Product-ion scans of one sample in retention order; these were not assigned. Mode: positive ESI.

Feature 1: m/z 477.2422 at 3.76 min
(130.0731,115);
(183.1024,206);
(184.0869,471);
(185.0902,59);
(188.0816,104);
(199.0875,117);
(211.0890,203);
(213.1045,96);
(223.0893,244);
(225.1039,89);
(229.1110,1000);
(230.1141,143);
(237.1053,338);
(238.1096,98);
(251.1223,150);
(261.1430,153);
(265.1575,94);
(267.1732,65);
(279.1553,864);
(280.1584,174);
(297.1671,819);
(298.1708,181)

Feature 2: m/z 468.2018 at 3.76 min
(105.0395,438);
(121.0369,116);
(149.0687,155);
(177.0168,115);
(186.0738,319);
(195.0788,229);
(215.0716,146);
(223.0889,166);
(228.0857,171);
(237.0981,177);
(258.0981,273);
(261.1268,229);
(267.0698,199);
(267.1040,443);
(273.1129,285);
(279.1555,186);
(282.1188,437);
(285.0810,327);
(353.1290,212);
(363.1492,1000);
(363.6530,426);
(371.1395,244)

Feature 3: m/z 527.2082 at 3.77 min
(149.0679,31);
(153.0629,94);
(154.0701,46);
(181.0602,1000);
(182.0629,134);
(185.0924,233);
(199.0710,54);
(325.1112,57)

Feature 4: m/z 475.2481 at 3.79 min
(130.0729,98);
(146.0693,43);
(183.1025,192);
(184.0868,505);
(185.0906,76);
(188.0817,101);
(211.0894,77);
(213.1038,52);
(223.0894,89);
(229.1106,1000);
(230.1146,150);
(233.0924,160);
(237.1062,138);
(251.1211,56);
(261.1420,66);
(263.1413,84);
(265.1575,177);
(267.1362,252);
(267.1722,94);
(279.1552,306);
(297.1671,309);
(298.1698,49)

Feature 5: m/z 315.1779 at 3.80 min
(105.0398,388);
(106.0445,31);
(149.0688,1000);
(150.0725,107);
(215.0349,30)

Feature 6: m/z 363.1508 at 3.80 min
(97.0703,156);
(105.0402,1000);
(106.0431,222);
(123.0847,128);
(125.1047,146);
(133.1083,135);
(135.0860,157);
(149.0692,237);
(163.0851,604);
(164.0891,314);
(165.1021,138);
(167.0808,168);
(179.0129,129);
(181.0550,279);
(197.0233,204);
(215.0358,346);
(267.0725,190);
(285.0804,343);
(291.2137,138);
(301.1096,149);
(349.2228,267);
(361.1801,134)

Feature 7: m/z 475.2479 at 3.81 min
(130.0728,126);
(146.0692,55);
(156.0906,47);
(183.1026,225);
(184.0866,508);
(185.0899,94);
(188.0818,109);
(213.1358,37);
(229.1111,1000);
(230.1138,174);
(233.0920,149);
(257.1102,31);
(263.1411,37);
(265.1569,133);
(267.1356,189);
(267.1718,62);
(279.1571,62);
(297.1703,61);
(472.2876,215);
(472.7892,148);
(473.2928,36)

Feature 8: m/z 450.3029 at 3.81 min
(73.0338,173);
(80.0608,196);
(89.0654,1000);
(102.0745,309);
(105.0402,175);
(124.0871,273);
(133.0936,920);
(146.1028,91);
(149.0686,223);
(177.0689,83);
(177.1225,320);
(215.0365,84);
(233.0923,357);
(234.0963,140);
(239.1409,138);
(247.1021,87);
(255.1227,81);
(267.0692,125);
(285.0808,120);
(289.1173,84);
(348.1313,86);
(447.2620,114)

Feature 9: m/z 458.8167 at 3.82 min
(80.0607,189);
(87.0478,73);
(89.0654,1000);
(102.0731,206);
(116.0778,124);
(124.0878,111);
(133.0939,841);
(134.0980,98);
(144.0863,97);
(146.1040,94);
(149.0675,102);
(155.1091,99);
(177.1228,441);
(232.0833,74);
(233.0917,733);
(247.0750,213);
(249.1244,79);
(249.1593,87);
(251.1756,348);
(285.0796,130);
(301.1129,115);
(457.2590,79)

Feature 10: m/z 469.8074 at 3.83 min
(87.0507,142);
(89.0658,707);
(102.0758,201);
(131.0929,118);
(133.0945,1000);
(134.0969,108);
(144.0865,200);
(149.0683,170);
(170.0747,132);
(177.1230,415);
(215.0948,139);
(221.1545,124);
(229.1119,132);
(233.0921,361);
(251.0912,203);
(261.1254,735);
(262.1332,170);
(263.1414,140);
(277.1151,126);
(447.2646,178);
(467.2896,472);
(468.2859,142)

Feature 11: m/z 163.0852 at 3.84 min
(77.0442,366);
(91.0587,159);
(95.0550,310);
(100.9964,104);
(104.0681,54);
(105.0098,62);
(105.0425,1000);
(119.0083,86);
(128.0691,61);
(137.0194,127);
(155.0337,59)

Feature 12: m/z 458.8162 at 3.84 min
(89.0663,240);
(116.0779,268);
(133.0945,273);
(149.0675,112);
(177.1253,191);
(179.0114,86);
(196.1062,83);
(214.1227,117);
(215.0351,180);
(225.0879,70);
(233.0922,1000);
(234.1001,111);
(245.0806,89);
(249.1255,78);
(249.1624,263);
(251.1442,70);
(251.1782,202);
(261.1188,84);
(263.0977,106);
(267.0731,120);
(285.0846,218);
(457.2693,80)

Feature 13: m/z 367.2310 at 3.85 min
(105.0392,112);
(135.0885,48);
(149.0667,67);
(161.0001,59);
(167.0790,72);
(179.0116,121);
(197.0240,270);
(209.0802,54);
(215.0347,592);
(230.0623,82);
(233.0452,60);
(233.1290,48);
(251.1392,486);
(252.1417,94);
(267.0695,79);
(285.0787,142);
(291.1719,49);
(309.1846,67);
(349.2207,269);
(365.1581,186);
(365.2132,380);
(367.2310,1000)

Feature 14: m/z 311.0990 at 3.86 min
(92.0550,221);
(108.0506,382);
(110.0667,34);
(127.0573,40);
(141.0616,42);
(154.0699,111);
(155.0774,88);
(156.0205,388);
(156.0858,1000);
(157.0888,65);
(173.0683,73);
(218.0356,80);
(230.0930,47);
(245.1174,114);
(311.0993,182)

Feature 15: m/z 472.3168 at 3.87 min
(73.0336,118);
(80.0602,160);
(87.0505,151);
(89.0654,872);
(102.0723,150);
(105.0405,211);
(124.0902,164);
(133.0943,785);
(149.0674,197);
(156.0887,110);
(177.1235,258);
(183.1049,134);
(184.0863,420);
(215.0338,123);
(229.1100,1000);
(233.0911,445);
(261.1248,297);
(263.1049,228);
(263.1428,133);
(265.1564,311);
(285.0810,130);
(469.2735,104)

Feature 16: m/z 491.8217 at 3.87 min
(87.0484,123);
(89.0648,499);
(102.0728,200);
(124.0886,275);
(133.0933,1000);
(144.0859,205);
(149.0689,113);
(166.0987,138);
(177.1216,597);
(215.0364,166);
(221.1521,127);
(229.1088,130);
(233.0915,244);
(267.0653,118);
(277.1100,124);
(279.1714,98);
(281.1513,94);
(281.1891,182);
(283.1694,118);
(285.0795,127);
(297.1662,139);
(301.1116,136)

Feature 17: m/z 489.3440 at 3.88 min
(87.0496,193);
(89.0653,834);
(102.0744,210);
(124.0886,202);
(133.0937,1000);
(144.0857,184);
(149.0678,162);
(155.1097,116);
(177.1221,499);
(181.0590,108);
(184.0859,138);
(207.0648,103);
(215.0366,118);
(218.1102,126);
(221.1504,113);
(233.0914,203);
(240.1270,103);
(267.0710,118);
(277.1139,229);
(279.1380,192);
(279.1611,157);
(281.1893,164)

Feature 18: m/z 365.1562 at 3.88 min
(105.0403,111);
(110.0776,338);
(147.1254,67);
(149.0678,172);
(149.1057,66);
(151.0847,66);
(156.0849,134);
(161.0006,90);
(167.0777,99);
(179.0104,267);
(197.0238,603);
(198.0248,77);
(209.0784,85);
(215.0358,1000);
(233.0463,64);
(233.0876,63);
(251.1413,359);
(267.0731,99);
(285.0822,159);
(349.2190,261);
(363.2032,98);
(365.1598,309)

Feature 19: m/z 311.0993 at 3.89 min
(92.0551,232);
(108.0507,380);
(110.0662,35);
(127.0577,39);
(141.0610,40);
(154.0701,110);
(155.0780,79);
(156.0206,372);
(156.0859,1000);
(157.0887,61);
(173.0683,73);
(218.0356,70);
(230.0932,40);
(245.1178,97);
(311.0993,150)

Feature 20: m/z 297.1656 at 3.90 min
(99.0502,60);
(105.0404,111);
(125.0670,45);
(131.0560,56);
(132.0643,54);
(147.0891,55);
(161.0009,156);
(179.0119,323);
(195.0921,46);
(197.0237,658);
(199.0867,59);
(211.0868,363);
(212.0889,50);
(215.0349,1000);
(216.0389,70);
(225.1014,91);
(233.0493,74);
(237.1036,96);
(267.0706,69);
(279.1511,45);
(285.0795,64);
(295.1711,79)

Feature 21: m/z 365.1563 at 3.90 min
(99.0497,102);
(105.0412,215);
(110.0776,1000);
(125.1042,98);
(131.0928,106);
(133.1088,120);
(147.1256,100);
(149.0691,211);
(156.0860,341);
(167.0768,127);
(179.0125,293);
(197.0240,583);
(215.0344,987);
(251.1394,499);
(267.0724,184);
(285.0808,315);
(302.1999,124);
(335.2007,134);
(347.2027,162);
(349.2173,408);
(363.2005,260);
(365.1613,765)

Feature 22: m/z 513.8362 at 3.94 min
(80.0597,154);
(89.0645,995);
(102.0734,209);
(103.0472,156);
(109.1079,167);
(123.0906,100);
(124.0894,182);
(133.0947,1000);
(135.1237,312);
(144.0859,130);
(155.1126,103);
(175.1560,142);
(177.1231,512);
(193.1713,302);
(211.1805,295);
(233.0925,438);
(277.1183,130);
(283.0423,127);
(303.1396,193);
(305.1537,530);
(306.1604,146);
(307.1726,240)

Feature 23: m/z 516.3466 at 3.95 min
(73.0338,165);
(80.0604,183);
(87.0486,117);
(89.0659,742);
(102.0733,333);
(111.0812,78);
(124.0883,227);
(133.0943,932);
(146.1024,115);
(155.1099,99);
(177.1234,345);
(193.1709,90);
(211.1828,140);
(233.0924,181);
(277.1191,81);
(285.0817,71);
(303.1399,66);
(305.1543,1000);
(306.1572,207);
(307.1705,113);
(309.1877,77);
(513.3051,96)

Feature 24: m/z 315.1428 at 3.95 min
(105.0398,425);
(106.0441,34);
(107.0557,267);
(133.0727,51);
(149.0687,1000);
(150.0717,105)

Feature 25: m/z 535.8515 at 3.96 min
(87.0503,113);
(89.0655,551);
(102.0746,174);
(133.0936,1000);
(134.0966,51);
(144.0859,277);
(155.1088,87);
(166.0996,175);
(177.1233,493);
(178.1278,53);
(221.1513,146);
(233.0909,96);
(272.0813,57);
(277.1129,125);
(284.1546,49);
(297.1417,61);
(323.2051,85);
(325.1454,131);
(337.1223,65);
(347.1877,111);
(513.3086,54);
(533.3252,137)

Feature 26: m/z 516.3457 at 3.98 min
(87.0517,51);
(89.0659,120);
(102.0746,39);
(109.0727,46);
(121.0718,39);
(133.0925,162);
(135.1265,42);
(149.0701,39);
(155.1180,53);
(177.1221,43);
(181.0574,42);
(233.0915,51);
(261.1256,54);
(277.1132,78);
(277.1548,65);
(305.1553,1000);
(306.1589,218);
(307.1690,80);
(307.2058,90);
(435.2740,50);
(462.2926,39);
(465.2916,42)

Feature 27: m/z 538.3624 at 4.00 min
(73.0331,108);
(80.0610,75);
(85.0352,80);
(87.0505,173);
(89.0647,602);
(97.0330,75);
(102.0738,260);
(111.0815,79);
(124.0897,251);
(127.0483,82);
(133.0943,1000);
(145.0569,90);
(155.1083,86);
(177.1238,420);
(193.1341,219);
(211.1448,96);
(261.1180,122);
(277.1119,109);
(325.1475,408);
(326.1565,82);
(337.1246,228);
(535.3256,122)

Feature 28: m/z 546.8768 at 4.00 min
(89.0655,171);
(102.0740,45);
(124.0891,39);
(133.0934,199);
(177.1236,71);
(233.0920,135);
(335.2044,31);
(337.1258,1000);
(338.1287,186);
(339.1341,31)

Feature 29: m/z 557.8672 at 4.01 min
(87.0503,92);
(89.0656,629);
(102.0731,124);
(124.0890,262);
(133.0940,1000);
(134.0983,85);
(144.0872,222);
(149.0662,93);
(155.1101,172);
(177.1231,561);
(210.1308,84);
(221.1513,152);
(233.0928,84);
(259.1021,112);
(277.1129,262);
(337.1245,89);
(347.1716,111);
(347.2029,153);
(349.1844,171);
(349.2168,121);
(351.2367,89);
(555.2289,124)

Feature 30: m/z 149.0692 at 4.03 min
(77.0441,236);
(95.0553,341);
(105.0415,1000);
(106.0461,75);
(149.0687,164)

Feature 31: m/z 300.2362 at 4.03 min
(69.0744,46);
(85.0344,1000);
(91.0591,31);
(105.0404,83);
(109.0725,35);
(111.1244,70);
(121.1084,53);
(129.0838,33);
(139.1204,109);
(144.1082,102);
(149.0709,75);
(171.0772,68);
(215.0382,31);
(227.1327,30);
(241.1581,146);
(247.1011,34);
(255.1296,35);
(300.2375,138)

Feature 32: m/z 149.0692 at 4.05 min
(77.0441,179);
(95.0555,379);
(105.0415,1000);
(106.0454,76);
(149.0692,151)

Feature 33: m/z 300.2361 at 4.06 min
(85.0338,540);
(93.0761,62);
(95.0910,76);
(105.0407,534);
(106.0446,88);
(107.0554,96);
(121.1091,67);
(123.0515,140);
(123.0902,62);
(137.1059,96);
(144.1121,100);
(149.0700,1000);
(150.0714,87);
(163.0358,57);
(171.0785,56);
(197.0244,90);
(215.0367,131);
(221.1274,62);
(229.0905,55);
(241.1589,57);
(258.2119,87);
(300.2369,91)

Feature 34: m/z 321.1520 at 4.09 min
(99.0511,95);
(105.0407,177);
(109.0722,163);
(111.0861,139);
(121.0712,161);
(123.0496,132);
(135.0876,109);
(147.0892,147);
(149.0689,95);
(155.0974,105);
(161.0227,99);
(165.1383,97);
(175.1223,149);
(189.1378,113);
(209.1271,103);
(221.1169,92);
(249.1597,97);
(285.0775,109);
(305.1956,207);
(319.1416,120);
(319.1738,181);
(321.1518,1000)

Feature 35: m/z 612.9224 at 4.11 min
(87.0519,111);
(89.0654,608);
(102.0754,124);
(124.0893,127);
(133.0596,276);
(133.0946,1000);
(149.0691,109);
(166.1002,160);
(177.1243,497);
(211.0896,165);
(281.1731,970);
(282.1767,239);
(283.1857,131);
(299.1832,106);
(303.1381,101);
(305.1725,176);
(316.1277,253);
(337.1263,137);
(347.1867,167);
(365.1554,108);
(377.1998,113);
(611.3683,292)

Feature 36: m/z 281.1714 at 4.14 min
(107.0552,115);
(152.1397,40);
(165.0810,131);
(179.0974,63);
(181.0754,56);
(183.0920,166);
(193.0783,88);
(197.0253,42);
(197.0732,258);
(198.0781,71);
(199.0889,141);
(207.0926,70);
(210.0805,62);
(211.0891,1000);
(212.0925,147);
(213.1039,68);
(215.0386,59);
(225.1053,193);
(235.2308,69);
(239.1217,47);
(263.2287,376);
(281.1736,49)

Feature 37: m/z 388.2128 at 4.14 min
(130.0741,264);
(144.0894,49);
(146.0689,62);
(156.0916,123);
(159.1019,37);
(183.1039,337);
(184.0879,1000);
(185.0919,132);
(188.0831,64);
(211.0980,43);
(212.0847,31);
(229.1120,508);
(230.1155,68)

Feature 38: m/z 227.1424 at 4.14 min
(77.0427,124);
(79.0606,259);
(81.0755,329);
(83.0922,123);
(91.0601,327);
(93.0757,638);
(95.0548,239);
(95.0918,426);
(99.0499,123);
(105.0406,812);
(105.0765,214);
(107.0564,307);
(107.0924,534);
(117.0785,278);
(119.0934,194);
(121.0726,249);
(121.1089,284);
(130.0862,149);
(135.1257,777);
(145.1112,1000);
(149.0696,603);
(163.1227,758)

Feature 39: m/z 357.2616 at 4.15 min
(84.0871,1000);
(85.0893,61);
(95.0546,112);
(105.0404,204);
(105.0762,77);
(109.0705,87);
(119.0937,62);
(129.1098,650);
(130.0948,647);
(131.0974,107);
(133.1104,97);
(141.0629,68);
(147.0927,61);
(147.1242,638);
(163.0865,281);
(175.1242,66);
(193.1343,110);
(275.2306,85);
(301.1175,94);
(303.2226,61);
(321.2369,257);
(357.2610,121)

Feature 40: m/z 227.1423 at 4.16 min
(79.0594,353);
(81.0750,292);
(91.0615,256);
(93.0757,713);
(95.0561,396);
(95.0917,703);
(103.0616,121);
(105.0406,1000);
(105.0766,296);
(107.0565,409);
(107.0928,485);
(109.0714,145);
(117.0757,279);
(119.0916,179);
(121.0708,155);
(121.1090,273);
(123.0867,128);
(133.1089,131);
(135.1260,527);
(145.1105,729);
(149.0697,674);
(163.1217,484)

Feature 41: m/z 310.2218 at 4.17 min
(85.0342,1000);
(92.0535,95);
(93.0760,140);
(95.0540,171);
(95.0939,93);
(105.0402,210);
(107.0919,155);
(109.0723,106);
(121.0727,102);
(121.1093,141);
(123.0877,149);
(125.0691,115);
(127.1183,108);
(131.0927,106);
(144.1098,169);
(149.0681,108);
(149.1060,156);
(156.0881,217);
(207.1169,111);
(251.1482,95);
(292.2436,426);
(310.2228,118)

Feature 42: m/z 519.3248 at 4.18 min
(84.0859,397);
(164.1172,588);
(176.1180,365);
(181.1460,102);
(194.1333,185);
(212.1409,121);
(233.0938,104);
(249.1249,100);
(293.2439,99);
(307.1695,160);
(309.1874,112);
(373.2715,229);
(385.2714,141);
(391.2847,385);
(392.2885,138);
(403.2860,224);
(435.2783,1000);
(436.2792,359);
(447.2760,238);
(465.2895,442);
(466.2922,110);
(519.3259,175)

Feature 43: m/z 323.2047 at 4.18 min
(93.0788,61);
(95.0639,84);
(105.0395,51);
(105.0773,55);
(109.0735,57);
(123.0521,51);
(123.0880,80);
(125.1054,57);
(137.1061,49);
(149.0716,96);
(149.1052,59);
(161.1104,52);
(175.1275,53);
(207.1069,56);
(215.0308,97);
(221.1281,51);
(249.1631,130);
(304.2209,171);
(305.1906,89);
(305.2183,73);
(321.1897,231);
(323.2036,1000)

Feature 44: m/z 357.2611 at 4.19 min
(84.0861,1000);
(85.0893,45);
(105.0400,108);
(105.0759,58);
(107.0555,42);
(121.1082,41);
(129.1102,192);
(130.0942,906);
(131.0970,74);
(133.1089,142);
(137.0678,60);
(147.1245,366);
(163.0862,113);
(165.1374,51);
(193.1339,98);
(248.2153,57);
(275.2287,179);
(293.2411,258);
(294.2323,51);
(321.2389,93);
(339.2489,49);
(357.2605,152)

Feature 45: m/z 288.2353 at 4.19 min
(85.0343,1000);
(86.0379,57);
(105.0386,38);
(105.0782,33);
(107.0916,37);
(127.1203,63);
(144.1122,168);
(215.0359,36);
(229.1574,129);
(288.2353,218)

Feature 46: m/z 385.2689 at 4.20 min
(70.0702,131);
(112.0936,160);
(116.0775,360);
(123.0877,182);
(130.1055,202);
(133.1094,165);
(137.1030,146);
(139.0845,130);
(147.1247,177);
(149.0676,163);
(158.1032,262);
(159.1288,127);
(175.1288,1000);
(184.0866,213);
(193.1340,263);
(210.1609,183);
(262.1965,166);
(308.2010,124);
(353.2657,208);
(371.2786,168);
(383.2261,152);
(385.2691,848)

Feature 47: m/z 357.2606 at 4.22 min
(84.0865,1000);
(85.0898,45);
(91.0603,43);
(105.0404,61);
(105.0762,48);
(107.0924,39);
(109.0715,38);
(119.0937,49);
(129.1106,123);
(130.0940,750);
(131.0978,55);
(133.1096,140);
(137.0683,47);
(147.1248,345);
(163.0871,75);
(165.1374,52);
(193.1348,102);
(275.2280,99);
(293.2408,153);
(321.2379,81);
(339.2480,36);
(357.2620,97)

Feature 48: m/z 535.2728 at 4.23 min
(85.0340,243);
(97.0340,185);
(109.0356,115);
(127.0469,370);
(133.1091,303);
(145.0586,424);
(147.1267,458);
(162.1218,200);
(165.1364,174);
(193.1349,1000);
(194.1380,145);
(211.1462,375);
(229.1586,123);
(272.0800,96);
(323.2056,239);
(325.1494,100);
(337.1249,97);
(355.1946,137);
(365.1537,135);
(373.2095,126);
(385.2156,148);
(533.3110,263)

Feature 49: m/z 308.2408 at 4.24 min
(122.0675,50);
(123.0754,33);
(136.0838,65);
(179.1412,118);
(192.1501,39);
(262.2328,135);
(290.2294,680);
(291.2326,125);
(308.2410,1000)

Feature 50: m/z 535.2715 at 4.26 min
(85.0342,212);
(97.0342,112);
(109.0357,119);
(126.0297,115);
(127.0471,453);
(133.1090,180);
(137.0675,108);
(145.0579,517);
(147.1259,687);
(148.0108,109);
(165.1375,246);
(175.1210,143);
(193.1336,1000);
(194.1377,168);
(211.1461,345);
(272.0808,170);
(323.2036,330);
(337.1865,110);
(355.1965,130);
(462.2915,96);
(480.3074,103);
(533.3055,127)

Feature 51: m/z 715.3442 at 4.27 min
(85.0338,197);
(97.0337,132);
(109.0344,61);
(127.0461,343);
(133.1085,114);
(145.0578,753);
(147.1255,355);
(163.0702,181);
(165.1367,213);
(175.1220,94);
(193.1340,1000);
(194.1382,139);
(211.1451,669);
(212.1488,88);
(229.1564,232);
(283.1711,52);
(337.1852,114);
(355.1962,315);
(356.1987,55);
(357.2596,56);
(373.2076,329);
(374.2105,81)

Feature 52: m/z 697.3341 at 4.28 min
(85.0334,168);
(97.0346,118);
(109.0349,67);
(127.0463,311);
(133.1080,141);
(145.0583,613);
(147.1254,373);
(148.1306,64);
(163.0705,120);
(165.1373,208);
(175.1230,146);
(193.1334,1000);
(194.1376,96);
(211.1454,616);
(212.1471,72);
(229.1555,140);
(337.1238,84);
(337.1812,68);
(355.1957,297);
(357.2612,82);
(373.2082,218);
(485.1953,94)

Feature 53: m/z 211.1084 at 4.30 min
(77.0440,89);
(95.0544,107);
(105.0399,1000);
(106.0434,76);
(149.0684,536);
(150.0704,41)

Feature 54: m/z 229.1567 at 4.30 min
(79.0595,96);
(91.0605,151);
(93.0753,106);
(95.0565,86);
(97.0719,111);
(105.0398,1000);
(106.0411,66);
(111.0875,88);
(123.0857,121);
(123.1250,70);
(131.0097,59);
(131.0932,81);
(147.1238,194);
(149.0678,743);
(149.1015,60);
(150.0723,94);
(157.1092,102);
(165.1369,74);
(175.1214,82);
(177.0615,72);
(197.0238,86);
(215.0337,87)

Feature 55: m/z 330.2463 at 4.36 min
(95.0904,38);
(97.0705,33);
(105.0388,278);
(121.1086,31);
(125.0668,171);
(126.0695,34);
(127.1179,85);
(149.0674,1000);
(149.1045,39);
(150.0702,72);
(163.1209,84);
(181.1333,57);
(191.1158,112);
(209.1285,359);
(210.1319,59);
(277.1937,32);
(295.2065,42)

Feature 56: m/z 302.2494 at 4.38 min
(85.0336,1000);
(105.0391,79);
(113.1379,36);
(123.1237,35);
(144.1100,141);
(149.0672,38);
(209.1301,48);
(215.0332,58);
(225.0957,32);
(243.1708,181);
(302.2476,155)

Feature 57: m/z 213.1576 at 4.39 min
(77.0436,85);
(95.0544,116);
(105.0396,1000);
(106.0435,60);
(149.0677,390);
(150.0707,37)

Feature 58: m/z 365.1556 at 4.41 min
(95.0892,63);
(105.0384,60);
(117.0763,172);
(125.0665,73);
(125.1021,56);
(149.0326,73);
(149.1051,69);
(151.0829,63);
(157.1100,53);
(159.1251,52);
(163.1246,58);
(165.1001,60);
(215.0390,53);
(247.0949,60);
(259.1479,1000);
(260.1527,135);
(277.1568,90);
(347.2025,82);
(349.2173,62);
(363.2007,166);
(363.2317,255);
(365.1559,327)

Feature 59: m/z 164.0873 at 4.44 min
(77.0434,205);
(95.0544,263);
(105.0398,1000);
(106.0444,80)

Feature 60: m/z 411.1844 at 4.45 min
(95.0541,321);
(105.0405,405);
(107.0922,534);
(125.1029,659);
(131.0930,352);
(133.1060,224);
(139.0809,240);
(143.1160,209);
(149.0687,239);
(149.1036,891);
(153.0976,210);
(163.0857,265);
(189.1375,213);
(227.1389,256);
(231.1426,234);
(245.1528,326);
(291.1357,619);
(351.1589,714);
(373.2467,371);
(409.2456,425);
(409.2757,676);
(411.1880,1000)

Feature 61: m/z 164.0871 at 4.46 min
(77.0433,220);
(95.0542,313);
(105.0408,1000);
(106.0439,58)

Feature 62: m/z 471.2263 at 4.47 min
(107.0555,88);
(133.0721,148);
(137.0664,159);
(147.0501,59);
(147.0889,73);
(161.0682,180);
(162.0766,232);
(163.0821,107);
(185.1045,101);
(229.0959,96);
(233.0899,417);
(234.0916,79);
(235.0872,216);
(236.0929,59);
(249.1385,60);
(255.1149,96);
(261.1230,1000);
(262.1256,151);
(267.1141,136);
(277.1353,79);
(309.1647,920);
(310.1672,198)

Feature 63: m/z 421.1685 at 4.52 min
(105.0388,101);
(107.0913,36);
(109.1051,32);
(125.1047,28);
(139.1197,21);
(149.0667,47);
(155.1147,30);
(157.0926,28);
(163.0829,61);
(173.1287,24);
(179.0125,24);
(197.0208,29);
(209.0799,21);
(215.0318,37);
(229.1518,32);
(258.1174,39);
(261.1226,38);
(269.1902,35);
(295.0994,21);
(313.1129,22);
(419.2612,119);
(421.1696,1000)

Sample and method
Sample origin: Homo sapiens
Instrument: maXis
Preparation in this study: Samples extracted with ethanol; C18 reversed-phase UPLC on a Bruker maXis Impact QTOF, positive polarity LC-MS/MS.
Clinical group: healthy late preterm infant
Method: C18 RP-UPLC maXis Impact positive mode
Material: feces
